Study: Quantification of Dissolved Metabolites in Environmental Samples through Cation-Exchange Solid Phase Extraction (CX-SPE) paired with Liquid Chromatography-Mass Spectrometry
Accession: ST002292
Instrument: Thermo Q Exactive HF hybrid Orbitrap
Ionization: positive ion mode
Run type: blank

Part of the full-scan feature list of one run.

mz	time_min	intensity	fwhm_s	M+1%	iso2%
164.067	18.80	1.6e4	66	-	-
212.075	18.81	4.0e4	38	-	-
146.926	18.90	2.0e4	196	-	-
129.957	18.91	3.5e4	220	-	-
300.885	18.91	3.3e4	266	-	-
285.229	18.91	1.8e4	180	-	-
82.946	18.93	2.2e4	383	-	-
119.090	19.08	2.4e4	177	-	-
274.936	19.09	1.7e4	181	-	-
296.053	19.17	4.4e4	300	-	-
120.941	19.17	1.6e4	256	-	-
402.016	19.19	2.0e4	177	-	-
506.853	19.22	1.8e4	240	-	-
80.949	19.27	5.7e4	383	-	-
130.958	19.45	2.3e4	233	-	-
98.985	19.45	1.5e4	41	-	-
105.045	19.52	3.2e4	5	-	-
183.102	19.63	1.7e4	131	-	-
206.046	19.65	1.6e4	163	-	-
105.045	19.81	2.9e4	26	-	-
362.024	19.83	3.8e4	211	-	-
175.119	19.84	2.9e4	36	-	-
227.176	19.89	2.2e4	236	-	-
174.113	19.96	1.5e4	20	-	-
147.055	20.04	1.9e4	139	-	-
536.166	20.04	1.5e4	237	-	-
105.045	20.06	3.0e4	35	-	-
101.035	20.09	1.6e4	53	-	-
87.092	20.20	1.0e5	5	-	-
146.080	20.22	1.6e4	70	-	-
218.937	20.24	2.8e4	235	-	-
202.180	20.29	2.0e4	134	-	-
227.212	20.30	1.8e4	18	-	-
442.860	20.35	1.5e4	31	-	-
273.146	20.40	1.5e4	126	-	-
112.062	20.42	5.0e4	15	-	-
120.056	20.42	3.2e4	15	-	-
70.041	20.42	1.6e4	17	-	-
486.865	20.42	1.6e4	177	-	-
106.066	20.42	1.6e4	16	-	-
61.062	20.43	4.9e4	711	-	-
82.027	20.51	1.6e4	169	-	-
296.919	20.71	5.2e4	197	-	-
340.883	20.73	7.9e4	179	-	-
424.865	20.73	2.0e4	177	-	-
308.886	20.73	1.8e4	129	-	-
292.877	20.78	4.7e4	191	-	-
526.884	20.79	2.3e4	29	-	-
328.844	20.87	1.9e4	81	-	-
402.883	20.89	3.4e4	195	-	-
227.201	20.89	1.6e4	30	-	-
137.082	20.91	1.5e4	104	-	-
290.884	20.94	3.3e4	129	-	-
123.041	20.96	2.5e4	252	-	-
116.002	20.96	1.7e4	168	-	-
202.934	20.97	3.0e4	211	-	-
464.883	20.97	2.4e4	42	-	-
208.939	20.97	2.0e4	178	-	-
136.950	20.97	1.9e4	105	-	-
240.919	21.00	2.7e4	197	-	-
365.207	21.00	1.5e4	32	-	-
186.912	21.04	4.7e4	203	-	-
157.029	21.12	1.8e4	171	-	-
198.149	21.14	1.5e4	173	-	-
106.066	21.14	1.5e4	20	-	-
184.920	21.17	3.1e4	209	-	-
144.081	21.20	1.7e4	16	-	-
180.982	21.20	1.6e4	153	-	-
186.953	21.22	2.1e4	114	-	-
143.154	21.22	1.9e4	71	-	-
198.001	21.23	2.0e4	169	-	-
398.841	21.23	1.7e4	114	-	-
139.123	21.25	6.2e4	107	-	-
194.998	21.25	2.0e4	81	-	-
332.869	21.27	2.2e4	179	-	-
85.052	21.27	1.6e4	37	-	-
193.002	21.28	3.9e4	157	-	-
446.847	21.28	2.7e4	57	-	-
548.866	21.28	1.8e4	86	-	-
167.155	21.28	1.7e4	114	-	-
343.296	21.28	1.5e4	6	-	-
202.922	21.30	6.3e4	176	-	-
230.917	21.30	5.9e4	82	-	-
180.045	21.30	4.7e4	260	-	-
119.040	21.30	2.2e4	127	-	-
326.852	21.30	2.0e4	178	-	-
416.842	21.30	1.6e4	95	-	-
458.025	21.30	1.5e4	43	-	-
178.986	21.31	3.7e4	149	-	-
162.929	21.31	3.4e4	181	-	-
270.909	21.35	1.9e4	105	-	-
208.934	21.36	4.1e4	91	-	-
96.958	21.36	2.8e4	121	-	-
286.859	21.36	2.2e4	181	-	-
210.930	21.36	1.8e4	41	-	-
207.018	21.38	2.9e4	172	-	-
232.912	21.38	2.2e4	35	-	-
200.969	21.38	1.9e4	90	-	-
310.878	21.40	8.3e4	177	-	-
143.040	21.40	7.7e4	176	-	-
164.930	21.40	4.1e4	227	-	-
376.849	21.40	3.6e4	172	-	-
142.948	21.40	2.9e4	251	-	-
115.965	21.40	2.6e4	90	-	-
346.845	21.40	1.9e4	133	-	-
164.007	21.41	9.0e4	729	-	-
164.971	21.41	2.2e4	38	-	-
262.872	21.41	2.1e4	193	-	-
78.956	21.43	4.1e4	387	-	-
61.068	21.43	3.9e4	514	-	-
161.050	21.43	2.8e4	97	-	-
374.904	21.43	1.6e4	91	-	-
318.901	21.44	5.6e4	185	-	-
222.950	21.44	1.8e4	142	-	-
189.020	21.46	2.7e4	245	-	-
250.892	21.49	5.3e4	217	-	-
380.875	21.49	3.6e4	150	-	-
121.967	21.49	2.2e4	114	-	-
203.956	21.49	2.0e4	129	-	-
76.076	21.52	9.5e4	4	-	-
102.067	21.52	8.8e4	4	-	-
141.102	21.52	8.7e4	4	-	-
145.097	21.52	8.4e4	7	-	-
98.097	21.52	5.8e4	3	-	-
188.128	21.52	1.7e4	60	-	-
